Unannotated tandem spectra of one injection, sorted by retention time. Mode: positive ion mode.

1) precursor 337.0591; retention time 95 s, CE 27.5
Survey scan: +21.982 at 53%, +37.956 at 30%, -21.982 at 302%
peak_list <- data.frame(Mz = c(91.9532, 132.0034, 138.0532, 147.1147, 203.0776, 204.0249, 217.0566, 221.0880, 224.2300, 233.0513, 247.0677, 254.9573, 257.2822, 279.0575, 337.0628),
  intensity = c(3.4, 4.2, 4.8, 2.3, 11.0, 22.9, 3.3, 5.3, 2.2, 5.2, 6.8, 2.4, 2.4, 16.3, 100.0))

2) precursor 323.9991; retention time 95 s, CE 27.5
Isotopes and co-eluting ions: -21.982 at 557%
peak_list <- data.frame(Mz = c(91.9506, 106.9842, 160.0126, 239.0090, 241.2190, 244.7588, 264.9891),
  intensity = c(81.1, 52.5, 50.0, 85.8, 48.2, 46.5, 100.0))

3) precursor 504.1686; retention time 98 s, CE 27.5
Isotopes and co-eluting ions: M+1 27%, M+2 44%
peak_list <- data.frame(Mz = c(125.0159, 146.0605, 175.0873, 179.0629, 203.1183, 207.0582, 238.1005, 267.0806, 298.1234, 504.1740),
  intensity = c(8.7, 70.0, 4.4, 6.6, 8.8, 2.9, 6.0, 100.0, 5.4, 14.5))

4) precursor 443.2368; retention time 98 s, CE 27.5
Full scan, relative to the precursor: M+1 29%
peak_list <- data.frame(Mz = c(51.0385, 91.9515, 226.1913, 237.8731, 240.9330, 348.7765, 443.2406),
  intensity = c(11.8, 39.1, 15.9, 14.8, 15.4, 15.9, 100.0))

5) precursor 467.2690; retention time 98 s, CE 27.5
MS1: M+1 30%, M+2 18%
peak_list <- data.frame(Mz = c(51.9167, 51.9189, 75.1032, 91.9501, 221.1127, 288.8053, 467.2747),
  intensity = c(2.0, 4.5, 2.4, 3.8, 2.7, 2.5, 100.0))

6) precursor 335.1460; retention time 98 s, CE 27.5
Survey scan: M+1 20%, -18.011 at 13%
peak_list <- data.frame(Mz = c(75.0444, 91.9497, 127.0760, 179.0708, 187.0781, 201.0922, 219.1030, 229.0865, 243.1037, 246.0890, 260.1033, 261.1129, 271.0978, 277.1081, 292.1317, 293.1387, 303.1241, 335.1492),
  intensity = c(11.0, 10.8, 15.6, 6.8, 9.0, 12.2, 6.5, 23.2, 7.8, 6.9, 7.3, 38.4, 14.5, 100.0, 36.4, 27.6, 36.1, 14.6))

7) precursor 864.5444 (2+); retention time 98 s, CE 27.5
peak_list <- data.frame(Mz = c(133.0858, 192.1431, 279.2324, 320.1436, 431.3695, 480.3300, 636.7310, 923.3677, 928.7122, 1048.3652, 1073.2167),
  intensity = c(100.0, 50.7, 62.8, 70.9, 77.4, 69.8, 86.7, 90.2, 86.0, 79.4, 87.6))

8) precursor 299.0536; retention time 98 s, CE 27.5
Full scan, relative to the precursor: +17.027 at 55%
peak_list <- data.frame(Mz = c(70.0654, 91.9515, 112.1000, 114.9358, 172.0301, 174.0093),
  intensity = c(12.3, 15.0, 100.0, 14.8, 44.2, 29.8))

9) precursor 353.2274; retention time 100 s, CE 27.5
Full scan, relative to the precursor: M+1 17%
peak_list <- data.frame(Mz = c(91.9512, 135.9961, 309.0377, 353.2308),
  intensity = c(0.9, 0.5, 0.8, 100.0))

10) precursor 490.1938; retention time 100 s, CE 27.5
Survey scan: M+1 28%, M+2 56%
peak_list <- data.frame(Mz = c(69.9879, 91.8671, 91.9510, 110.8817, 183.8801, 258.8702, 280.2564, 342.7976, 436.9892, 450.2441),
  intensity = c(57.2, 61.6, 100.0, 61.6, 53.3, 64.1, 63.2, 58.9, 58.1, 68.1))

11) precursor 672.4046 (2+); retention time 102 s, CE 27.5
peak_list <- data.frame(Mz = c(133.0862, 188.8913, 206.7320, 250.5928, 287.7935, 305.6691, 387.4667, 406.6552, 426.0103, 790.1287, 834.4958),
  intensity = c(100.0, 51.8, 49.9, 48.2, 54.1, 51.9, 53.5, 53.5, 52.4, 55.1, 61.8))

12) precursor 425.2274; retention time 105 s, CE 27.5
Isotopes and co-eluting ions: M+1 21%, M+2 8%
peak_list <- data.frame(Mz = c(91.9487, 91.9538, 353.7085),
  intensity = c(99.1, 100.0, 70.6))

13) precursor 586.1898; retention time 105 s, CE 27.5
peak_list <- data.frame(Mz = c(55.9391, 57.0341, 83.0506, 91.9490, 91.9541, 102.1179, 112.0150, 184.0734, 486.8892, 489.3732),
  intensity = c(37.3, 46.9, 37.2, 100.0, 57.5, 43.0, 38.4, 56.2, 48.4, 42.7))

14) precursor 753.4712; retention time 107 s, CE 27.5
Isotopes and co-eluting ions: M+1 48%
peak_list <- data.frame(Mz = c(70.9617, 88.9572, 89.0599, 91.9493, 91.9545, 420.9685, 537.1801, 753.4793),
  intensity = c(14.8, 11.5, 20.4, 19.0, 17.0, 15.9, 14.8, 100.0))

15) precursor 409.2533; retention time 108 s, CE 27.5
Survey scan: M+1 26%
peak_list <- data.frame(Mz = c(91.9533, 204.8470, 293.1370, 409.2573),
  intensity = c(0.9, 0.7, 0.7, 100.0))

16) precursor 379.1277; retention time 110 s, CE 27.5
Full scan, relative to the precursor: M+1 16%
peak_list <- data.frame(Mz = c(91.9495, 135.0721, 143.8184, 245.8598, 309.1696),
  intensity = c(56.0, 31.8, 34.7, 37.6, 100.0))

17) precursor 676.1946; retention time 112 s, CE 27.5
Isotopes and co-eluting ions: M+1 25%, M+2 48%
peak_list <- data.frame(Mz = c(57.0340, 62.9630, 85.0652, 91.9502, 93.0106, 95.0076, 113.0600, 149.0368, 196.9164, 252.2335, 274.9556, 376.3454),
  intensity = c(91.7, 19.5, 62.2, 71.5, 100.0, 32.7, 32.8, 27.8, 24.7, 26.4, 26.1, 24.5))

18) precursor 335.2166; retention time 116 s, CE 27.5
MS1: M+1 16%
peak_list <- data.frame(Mz = c(91.9532, 254.0666, 285.6935, 335.2203),
  intensity = c(0.6, 0.5, 0.5, 100.0))

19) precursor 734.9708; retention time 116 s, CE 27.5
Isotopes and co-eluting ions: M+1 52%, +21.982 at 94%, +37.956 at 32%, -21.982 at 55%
peak_list <- data.frame(Mz = c(89.0603, 91.9481, 91.9537, 93.9210, 141.0858, 313.3429, 547.8107, 646.9986),
  intensity = c(68.7, 99.3, 92.2, 40.9, 54.5, 52.4, 50.4, 100.0))

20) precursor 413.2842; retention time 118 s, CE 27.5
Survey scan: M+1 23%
peak_list <- data.frame(Mz = c(64.0553, 91.9532, 94.9560, 237.1057, 324.0018, 353.0276, 358.2170, 413.2888),
  intensity = c(2.0, 3.2, 2.2, 3.8, 2.7, 4.8, 2.6, 100.0))

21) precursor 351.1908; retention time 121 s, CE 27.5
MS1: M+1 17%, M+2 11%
peak_list <- data.frame(Mz = c(91.9535, 130.8582, 208.1319),
  intensity = c(100.0, 58.6, 54.8))

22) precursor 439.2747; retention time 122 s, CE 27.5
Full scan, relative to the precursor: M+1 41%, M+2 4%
peak_list <- data.frame(Mz = c(219.1751, 221.1114, 439.2799),
  intensity = c(100.0, 27.4, 10.8))

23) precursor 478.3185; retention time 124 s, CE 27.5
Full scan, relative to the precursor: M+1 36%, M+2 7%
peak_list <- data.frame(Mz = c(53.1468, 91.9526, 434.2625, 478.3233),
  intensity = c(5.0, 1.0, 1.1, 100.0))

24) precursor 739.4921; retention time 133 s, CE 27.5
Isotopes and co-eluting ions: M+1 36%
peak_list <- data.frame(Mz = c(89.0600, 91.9482, 91.9534, 133.0862, 181.0581, 195.9454, 213.2400, 353.2316, 409.2598, 539.3728, 739.4980),
  intensity = c(14.9, 5.7, 10.2, 8.6, 4.5, 4.6, 4.6, 7.8, 11.1, 5.5, 100.0))

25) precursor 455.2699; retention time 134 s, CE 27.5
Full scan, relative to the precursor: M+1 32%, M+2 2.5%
peak_list <- data.frame(Mz = c(120.0812, 219.1751, 237.1063, 455.2738),
  intensity = c(24.8, 100.0, 16.8, 9.8))

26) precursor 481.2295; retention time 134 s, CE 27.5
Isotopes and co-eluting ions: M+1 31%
peak_list <- data.frame(Mz = c(52.9630, 71.0150, 91.9528, 146.9825, 180.2326, 184.0737, 280.7289, 335.2604, 367.2439),
  intensity = c(17.1, 17.3, 53.2, 100.0, 29.3, 28.0, 19.3, 27.3, 25.1))

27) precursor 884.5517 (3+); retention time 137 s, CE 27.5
peak_list <- data.frame(Mz = c(201.2734, 208.2374, 307.2636, 309.2809, 381.3024, 416.1543, 1077.7920, 1205.2516, 2044.5533, 2071.4158),
  intensity = c(42.0, 42.6, 62.2, 100.0, 47.6, 51.8, 53.2, 58.2, 77.6, 73.5))

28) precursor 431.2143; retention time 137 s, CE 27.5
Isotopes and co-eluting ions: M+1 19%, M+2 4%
peak_list <- data.frame(Mz = c(91.9509, 146.9823, 285.2433, 431.2186),
  intensity = c(19.1, 49.3, 38.5, 100.0))

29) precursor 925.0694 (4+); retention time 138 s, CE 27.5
peak_list <- data.frame(Mz = c(309.2814, 372.6966, 1624.0922, 3366.4143),
  intensity = c(100.0, 58.3, 83.8, 87.9))

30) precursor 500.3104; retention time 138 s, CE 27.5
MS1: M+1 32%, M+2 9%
peak_list <- data.frame(Mz = c(68.9468, 86.0967, 91.9501, 163.0158, 214.0363, 291.3643, 367.4321, 500.3157),
  intensity = c(7.4, 48.7, 20.9, 15.9, 7.7, 7.8, 11.1, 100.0))

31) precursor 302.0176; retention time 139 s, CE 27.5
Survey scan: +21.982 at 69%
peak_list <- data.frame(Mz = c(51.0177, 65.0555, 70.0653, 70.9929, 91.9530, 112.0998, 133.8507, 159.0233, 211.8906, 217.0279, 243.0078),
  intensity = c(12.1, 13.2, 24.4, 13.6, 21.9, 100.0, 15.4, 17.9, 15.9, 21.3, 23.8))

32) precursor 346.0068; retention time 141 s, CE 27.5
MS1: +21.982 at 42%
peak_list <- data.frame(Mz = c(91.9519, 145.0770, 291.9733, 301.9939, 302.0294),
  intensity = c(100.0, 32.2, 77.3, 50.6, 78.1))

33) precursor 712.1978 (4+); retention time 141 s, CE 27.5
peak_list <- data.frame(Mz = c(249.7743, 255.2860, 321.1642, 436.1467, 500.6579, 690.7588, 1110.8522, 2391.0935, 2616.9810),
  intensity = c(55.7, 56.3, 71.4, 73.4, 80.6, 81.3, 80.4, 100.0, 92.7))

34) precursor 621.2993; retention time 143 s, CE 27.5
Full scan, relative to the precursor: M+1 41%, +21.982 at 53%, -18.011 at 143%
peak_list <- data.frame(Mz = c(71.9079, 91.9503, 200.1436, 259.0887, 269.2284, 317.1670, 361.2764, 404.0721, 434.7159, 489.9602, 492.8838, 507.7028, 519.7583, 606.8298),
  intensity = c(16.1, 100.0, 17.9, 19.2, 28.0, 23.4, 26.3, 19.8, 25.9, 21.6, 20.2, 23.7, 21.3, 24.0))

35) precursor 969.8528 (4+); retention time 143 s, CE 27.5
peak_list <- data.frame(Mz = c(286.0172, 309.2798, 388.1823, 1233.1735, 3525.4360, 3826.1597),
  intensity = c(60.2, 100.0, 74.2, 95.7, 97.3, 96.1))

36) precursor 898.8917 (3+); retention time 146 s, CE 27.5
peak_list <- data.frame(Mz = c(205.5832, 264.4937, 307.2637, 309.2802, 464.5449, 1113.4943, 1836.7367),
  intensity = c(29.1, 34.6, 100.0, 84.6, 35.2, 44.2, 64.6))

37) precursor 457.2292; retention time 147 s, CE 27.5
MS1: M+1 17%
peak_list <- data.frame(Mz = c(91.9498, 91.9545, 146.9820, 258.1937, 290.1803, 311.2585, 457.2345),
  intensity = c(9.8, 5.7, 38.4, 6.2, 6.3, 26.6, 100.0))

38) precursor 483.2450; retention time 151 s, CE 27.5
peak_list <- data.frame(Mz = c(67.0546, 69.0702, 81.0702, 86.0968, 91.9473, 91.9533, 95.0859, 104.1076, 125.8459, 146.9822, 182.1078, 184.0740, 185.0775, 337.2744, 483.2481),
  intensity = c(2.3, 2.5, 2.9, 3.8, 4.4, 9.1, 2.9, 5.6, 2.2, 52.7, 2.0, 100.0, 27.1, 24.3, 6.5))

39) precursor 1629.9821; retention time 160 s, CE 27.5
peak_list <- data.frame(Mz = c(113.2786, 131.3450, 146.9810, 248.4140, 281.2983, 456.3503, 483.2509, 507.2536, 508.2557, 542.3246),
  intensity = c(13.3, 14.7, 20.9, 23.5, 21.8, 27.0, 100.0, 85.2, 27.6, 92.2))

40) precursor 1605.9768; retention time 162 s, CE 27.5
peak_list <- data.frame(Mz = c(121.1370, 146.9820, 151.4842, 158.8449, 383.4091, 483.2504, 484.2554, 507.2511, 508.2561, 542.3234, 543.3308, 566.3253, 697.1058, 845.9127, 1237.2389, 1286.7203),
  intensity = c(4.6, 10.1, 5.2, 5.6, 6.6, 100.0, 26.8, 59.0, 14.9, 48.3, 23.1, 16.5, 8.4, 9.1, 9.4, 9.4))

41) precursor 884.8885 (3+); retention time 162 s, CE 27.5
peak_list <- data.frame(Mz = c(185.9460, 232.1614, 243.1247, 283.1763, 307.2636, 309.2798, 310.2817, 327.1568, 327.2007, 371.2293, 2066.0488),
  intensity = c(5.2, 5.1, 6.0, 11.0, 20.2, 100.0, 11.2, 6.2, 10.7, 8.6, 9.7))

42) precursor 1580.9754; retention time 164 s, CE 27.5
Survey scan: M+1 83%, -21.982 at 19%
peak_list <- data.frame(Mz = c(146.9818, 215.6994, 282.5655, 313.0663, 382.8707, 459.1988, 483.2495, 483.3176, 501.8799, 534.3581, 542.3237, 542.4003, 568.1656),
  intensity = c(5.0, 2.1, 2.3, 2.7, 2.3, 2.5, 100.0, 5.0, 2.5, 4.5, 65.6, 5.0, 2.8))

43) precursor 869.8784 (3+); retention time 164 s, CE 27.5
peak_list <- data.frame(Mz = c(195.1237, 239.1486, 243.1223, 281.2497, 283.1760, 287.1524, 307.2653, 309.2799, 310.2825, 327.2013, 331.1774, 371.2270, 415.2548, 419.2310, 512.8045, 595.3301, 712.3329, 1039.3445),
  intensity = c(10.1, 12.5, 6.8, 7.1, 12.7, 6.7, 34.3, 100.0, 14.6, 9.0, 7.2, 6.9, 9.7, 8.4, 7.4, 6.8, 6.9, 7.6))

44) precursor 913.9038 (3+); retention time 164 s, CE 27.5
peak_list <- data.frame(Mz = c(195.1227, 239.1491, 283.1746, 307.2645, 309.2795, 310.2846, 327.2012, 463.2548, 550.7382, 613.3225, 850.2543, 1133.6741, 1135.6689, 1138.6240, 1139.8361, 1226.1132, 2271.9795, 2564.4424),
  intensity = c(6.3, 7.1, 6.5, 16.1, 100.0, 12.8, 8.7, 7.2, 6.5, 6.4, 8.5, 8.3, 7.5, 7.6, 8.3, 7.9, 9.6, 8.5))

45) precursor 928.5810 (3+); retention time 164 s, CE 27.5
peak_list <- data.frame(Mz = c(243.2761, 246.8501, 283.1762, 307.2654, 309.2800, 310.2852, 324.4764, 331.5524, 357.7828, 374.4551, 384.2932, 417.7449, 436.8950, 511.4558, 1792.2527, 1822.3641, 2000.5145),
  intensity = c(7.7, 9.1, 9.3, 18.7, 100.0, 11.6, 9.3, 8.7, 10.1, 9.7, 10.2, 9.1, 9.2, 16.4, 14.7, 13.4, 15.4))

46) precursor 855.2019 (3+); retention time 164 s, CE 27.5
peak_list <- data.frame(Mz = c(177.1121, 189.0658, 221.1380, 239.1500, 283.1761, 295.6810, 307.2642, 309.2796, 310.2829, 327.2018, 371.2281, 607.5432, 790.3829, 829.9648, 1207.2412, 1942.7869, 2297.3438),
  intensity = c(34.6, 4.8, 7.4, 11.0, 18.2, 6.2, 28.0, 100.0, 10.7, 11.7, 7.9, 8.8, 8.1, 8.0, 7.7, 11.2, 10.2))

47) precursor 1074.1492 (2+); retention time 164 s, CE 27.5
peak_list <- data.frame(Mz = c(162.7264, 194.3696, 213.8464, 274.5973, 483.2500, 484.2560, 507.2523, 542.3252, 543.3320, 552.3173, 566.3261, 567.3311, 869.2504, 924.4535, 1359.1409, 1414.0962, 1474.6394),
  intensity = c(5.5, 6.1, 5.6, 6.7, 100.0, 19.9, 28.6, 62.8, 16.6, 8.2, 21.9, 10.7, 8.0, 8.6, 10.0, 11.9, 10.2))

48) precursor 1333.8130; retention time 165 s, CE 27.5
peak_list <- data.frame(Mz = c(104.1074, 146.9823, 233.8171, 312.1410, 483.2505, 484.9176, 507.2524, 542.3224, 597.3900, 603.8845, 724.5685),
  intensity = c(100.0, 10.4, 7.8, 7.9, 54.9, 7.6, 12.5, 42.1, 8.7, 8.6, 9.9))

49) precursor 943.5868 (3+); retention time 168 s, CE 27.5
peak_list <- data.frame(Mz = c(283.1776, 283.2635, 309.2797, 310.2830, 327.2028, 419.2319, 584.0823, 2089.0237, 2104.3174, 2277.3018, 2411.9294),
  intensity = c(6.2, 4.3, 100.0, 8.9, 6.5, 4.5, 4.8, 6.7, 6.2, 6.4, 7.2))

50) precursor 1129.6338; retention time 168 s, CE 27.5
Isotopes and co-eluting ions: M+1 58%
peak_list <- data.frame(Mz = c(91.9472, 91.9526, 104.1072, 203.1315, 483.2503, 542.3219, 763.1454),
  intensity = c(15.5, 47.1, 100.0, 10.2, 73.0, 44.0, 12.2))

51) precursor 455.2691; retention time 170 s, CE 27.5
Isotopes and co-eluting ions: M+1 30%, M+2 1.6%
peak_list <- data.frame(Mz = c(85.0526, 90.0376, 91.9498, 120.0813, 121.0892, 146.0605, 152.0533, 163.1124, 175.0877, 176.0946, 189.1031, 203.1186, 235.0908, 236.0985, 237.1062, 343.1470, 399.2114, 455.2733),
  intensity = c(25.1, 4.5, 5.1, 36.0, 6.2, 15.8, 18.5, 5.0, 6.6, 6.8, 11.1, 55.0, 84.3, 79.7, 6.1, 6.0, 100.0, 5.8))

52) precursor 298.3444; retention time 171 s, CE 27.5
peak_list <- data.frame(Mz = c(74.0968, 91.9485, 91.9532, 298.3479),
  intensity = c(1.1, 1.1, 1.8, 100.0))

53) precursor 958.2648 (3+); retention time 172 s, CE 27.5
peak_list <- data.frame(Mz = c(199.0957, 219.1244, 221.1395, 283.1758, 307.2648, 308.2670, 309.2795, 310.2837, 327.2032, 331.1793, 371.2289, 442.0714, 463.2572, 714.6334, 2090.5745, 2283.3909, 2426.7478),
  intensity = c(3.8, 2.6, 3.6, 5.6, 14.7, 4.9, 100.0, 19.7, 7.8, 3.9, 8.4, 4.1, 5.4, 4.0, 5.0, 4.7, 4.6))

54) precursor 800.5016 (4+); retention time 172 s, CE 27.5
peak_list <- data.frame(Mz = c(239.1500, 243.1236, 263.3350, 269.1396, 283.1771, 283.2617, 309.2800, 310.2821, 327.2031, 369.6156, 371.2293, 371.3318, 415.2553, 767.0193, 1415.0216, 2231.6387, 3113.8577),
  intensity = c(4.8, 3.8, 3.8, 4.5, 7.2, 5.9, 100.0, 17.5, 7.9, 3.3, 7.9, 3.4, 5.5, 4.0, 4.9, 6.1, 5.4))

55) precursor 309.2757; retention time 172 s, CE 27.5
peak_list <- data.frame(Mz = c(52.0454, 54.0752, 91.9499, 174.9131),
  intensity = c(54.8, 69.9, 100.0, 84.1))

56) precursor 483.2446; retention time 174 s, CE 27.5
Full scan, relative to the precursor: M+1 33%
peak_list <- data.frame(Mz = c(52.9032, 91.9535, 104.1073, 105.1110, 146.9820, 184.0739, 185.0785, 310.1377, 337.2738, 483.2501),
  intensity = c(6.8, 32.7, 58.3, 14.0, 53.0, 100.0, 17.0, 9.9, 26.5, 88.5))

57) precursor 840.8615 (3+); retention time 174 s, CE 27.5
peak_list <- data.frame(Mz = c(175.0973, 177.1127, 184.0740, 221.1401, 239.1490, 243.1237, 283.1761, 283.2642, 287.1510, 309.2796, 310.2835, 327.2038, 371.2260, 463.2516, 1678.4360, 1745.6193, 1752.6332, 2136.6670),
  intensity = c(4.7, 20.7, 12.9, 3.6, 7.9, 4.9, 10.9, 4.8, 5.5, 100.0, 16.4, 6.6, 5.2, 4.0, 4.2, 3.3, 3.5, 4.2))

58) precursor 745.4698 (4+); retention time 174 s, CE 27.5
peak_list <- data.frame(Mz = c(206.5799, 221.1387, 253.4001, 254.0705, 283.1743, 283.2643, 309.2795, 310.2839, 327.2015, 369.3598, 384.1422, 415.2552, 507.2755, 683.3666, 853.8233, 899.8837, 1721.2677, 2394.3298),
  intensity = c(3.6, 4.6, 3.8, 4.1, 7.1, 8.1, 100.0, 25.4, 7.5, 4.5, 5.1, 4.9, 5.8, 4.6, 5.2, 6.6, 6.5, 6.6))

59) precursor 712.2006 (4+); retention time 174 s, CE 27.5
peak_list <- data.frame(Mz = c(195.1233, 221.1402, 229.1970, 283.2644, 307.2648, 309.2798, 310.2836, 327.2020, 379.3423, 466.8385, 681.7264, 1137.1952, 1236.1552, 1703.9701, 2083.9607, 2694.7417, 2845.5784),
  intensity = c(9.0, 8.5, 8.1, 18.4, 23.0, 100.0, 13.7, 14.2, 9.4, 10.9, 10.1, 11.7, 12.0, 12.0, 12.2, 17.0, 14.5))

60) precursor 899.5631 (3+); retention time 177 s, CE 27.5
peak_list <- data.frame(Mz = c(195.1228, 199.0967, 239.1501, 243.1237, 283.1772, 283.2639, 287.1498, 309.2795, 310.2829, 327.2043, 331.1769, 371.2296, 375.2018, 415.2593, 419.2296, 463.2570, 1448.3517, 2245.5730),
  intensity = c(3.7, 2.7, 5.5, 2.9, 5.5, 2.4, 2.5, 100.0, 16.1, 5.2, 3.3, 5.6, 2.1, 2.8, 2.3, 3.0, 2.2, 2.3))

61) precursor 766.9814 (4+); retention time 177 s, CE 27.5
peak_list <- data.frame(Mz = c(239.1499, 267.9781, 272.1026, 283.1759, 309.2797, 310.2827, 357.1891, 436.8693, 621.4728, 926.2402, 926.4150, 1119.6842, 1486.4900),
  intensity = c(4.2, 3.5, 3.6, 5.1, 100.0, 13.6, 4.3, 4.8, 5.1, 4.9, 5.9, 4.7, 5.0))

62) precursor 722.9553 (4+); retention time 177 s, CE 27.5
peak_list <- data.frame(Mz = c(221.1385, 239.1486, 243.1223, 283.1739, 283.2645, 309.2798, 310.2844, 331.1724, 387.2204, 482.9777, 1062.4042),
  intensity = c(5.9, 7.4, 5.9, 6.5, 11.4, 100.0, 15.0, 6.1, 5.0, 5.5, 8.0))

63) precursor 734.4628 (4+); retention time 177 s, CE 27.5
peak_list <- data.frame(Mz = c(201.8386, 221.1384, 239.0865, 239.1498, 243.1223, 247.2451, 283.1762, 283.2641, 309.2797, 309.3151, 310.2814, 327.2033, 371.2292, 459.2805, 1050.9500, 1491.5459),
  intensity = c(2.6, 3.5, 3.3, 5.4, 5.4, 4.4, 8.1, 7.3, 100.0, 6.3, 20.9, 6.9, 6.2, 5.5, 5.5, 4.9))

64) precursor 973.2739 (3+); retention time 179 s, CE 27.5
peak_list <- data.frame(Mz = c(261.2987, 283.1775, 309.2448, 309.2799, 310.2838, 311.2870, 327.2027, 371.2289, 419.2303, 471.8256, 774.9119, 1430.9078, 1523.3079, 2065.4192, 2293.7839, 2887.5510),
  intensity = c(2.8, 6.9, 6.5, 100.0, 23.6, 3.3, 5.0, 6.9, 3.6, 4.1, 3.9, 4.3, 4.9, 4.8, 4.8, 5.4))

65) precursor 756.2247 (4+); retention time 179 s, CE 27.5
peak_list <- data.frame(Mz = c(239.1491, 283.1762, 283.2637, 287.1497, 303.5710, 309.2793, 310.2829, 327.2014, 337.7966, 341.9744, 371.2280, 381.4995, 451.2565, 556.4871, 820.9426, 824.4737, 1104.8448, 2568.6687),
  intensity = c(5.1, 10.9, 5.4, 4.4, 3.2, 100.0, 18.5, 7.9, 3.5, 4.4, 5.1, 4.2, 4.3, 4.0, 4.5, 4.9, 4.8, 5.9))

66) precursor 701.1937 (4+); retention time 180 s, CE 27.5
peak_list <- data.frame(Mz = c(212.1364, 283.2641, 309.2796, 310.2830, 902.7202, 1502.3378, 1818.4491),
  intensity = c(8.8, 16.4, 100.0, 23.9, 14.2, 18.2, 16.3))

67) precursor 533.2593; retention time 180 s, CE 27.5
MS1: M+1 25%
peak_list <- data.frame(Mz = c(91.9518, 121.9154, 146.9824, 202.0222, 347.0765, 533.2645),
  intensity = c(100.0, 15.9, 53.2, 20.3, 17.6, 83.2))

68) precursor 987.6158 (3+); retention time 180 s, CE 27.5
peak_list <- data.frame(Mz = c(220.6992, 239.4212, 283.1754, 309.2796, 310.2826, 327.2018, 347.6214, 375.2032, 639.2890, 1088.9442, 1473.5243),
  intensity = c(4.6, 4.6, 7.2, 100.0, 13.8, 9.8, 5.8, 5.6, 6.6, 6.6, 7.1))

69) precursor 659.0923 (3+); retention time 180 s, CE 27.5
peak_list <- data.frame(Mz = c(151.2157, 156.4969, 177.1129, 185.5641, 239.1498, 307.2643, 308.2682, 309.2796, 309.4044, 393.0279, 1331.8357),
  intensity = c(16.8, 15.4, 44.5, 17.1, 30.9, 100.0, 29.6, 68.0, 21.9, 29.4, 31.1))

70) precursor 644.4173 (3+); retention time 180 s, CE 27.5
peak_list <- data.frame(Mz = c(133.0859, 177.1127, 181.8719, 287.3456, 295.0007, 305.9824, 307.2648, 309.2804, 871.2222, 1080.1466),
  intensity = c(100.0, 42.2, 16.6, 20.1, 20.5, 28.8, 66.1, 27.3, 25.3, 26.5))

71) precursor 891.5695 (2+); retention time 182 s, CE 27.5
peak_list <- data.frame(Mz = c(131.0708, 132.8103, 133.0863, 144.0893, 155.0705, 175.0973, 177.1132, 184.0742, 214.4875, 239.1494, 283.1751, 283.2651, 289.2559, 307.2642, 309.2830, 610.3217, 719.4017, 1092.4935),
  intensity = c(9.1, 5.3, 92.9, 5.3, 6.1, 6.2, 33.3, 9.3, 6.6, 9.2, 7.1, 32.4, 9.7, 100.0, 11.5, 8.5, 8.3, 11.3))

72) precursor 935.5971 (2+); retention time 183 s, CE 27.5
peak_list <- data.frame(Mz = c(131.0711, 133.0863, 134.0900, 162.1012, 170.8414, 177.1127, 188.3972, 230.0323, 231.3726, 278.9958, 307.2643, 308.2668, 309.2794, 457.3880, 1161.2780, 1775.7001),
  intensity = c(8.9, 100.0, 8.7, 8.5, 8.3, 30.5, 8.5, 8.3, 8.9, 10.7, 79.6, 12.7, 24.9, 13.4, 15.3, 14.5))

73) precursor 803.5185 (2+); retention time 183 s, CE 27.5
peak_list <- data.frame(Mz = c(111.0442, 133.0864, 137.0595, 155.0707, 155.6959, 177.1124, 225.2128, 225.8595, 257.7174, 283.2640, 284.2675, 307.2644, 309.2790, 331.1771, 375.2060, 678.5585, 776.7023, 1384.7568),
  intensity = c(16.7, 100.0, 8.3, 9.6, 7.1, 31.7, 10.7, 10.3, 9.1, 43.1, 16.7, 84.4, 21.8, 11.6, 12.9, 12.6, 11.9, 14.1))

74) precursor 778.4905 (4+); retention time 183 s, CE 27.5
peak_list <- data.frame(Mz = c(239.1486, 283.1774, 309.2799, 310.2839, 768.5154, 1238.0555, 1336.9529, 1444.8374, 1994.4749, 2209.6213, 2575.4932),
  intensity = c(5.6, 7.0, 100.0, 19.9, 6.0, 7.4, 7.6, 7.2, 7.5, 7.9, 7.8))

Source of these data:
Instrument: Thermo Q Exactive Orbitrap
Sample: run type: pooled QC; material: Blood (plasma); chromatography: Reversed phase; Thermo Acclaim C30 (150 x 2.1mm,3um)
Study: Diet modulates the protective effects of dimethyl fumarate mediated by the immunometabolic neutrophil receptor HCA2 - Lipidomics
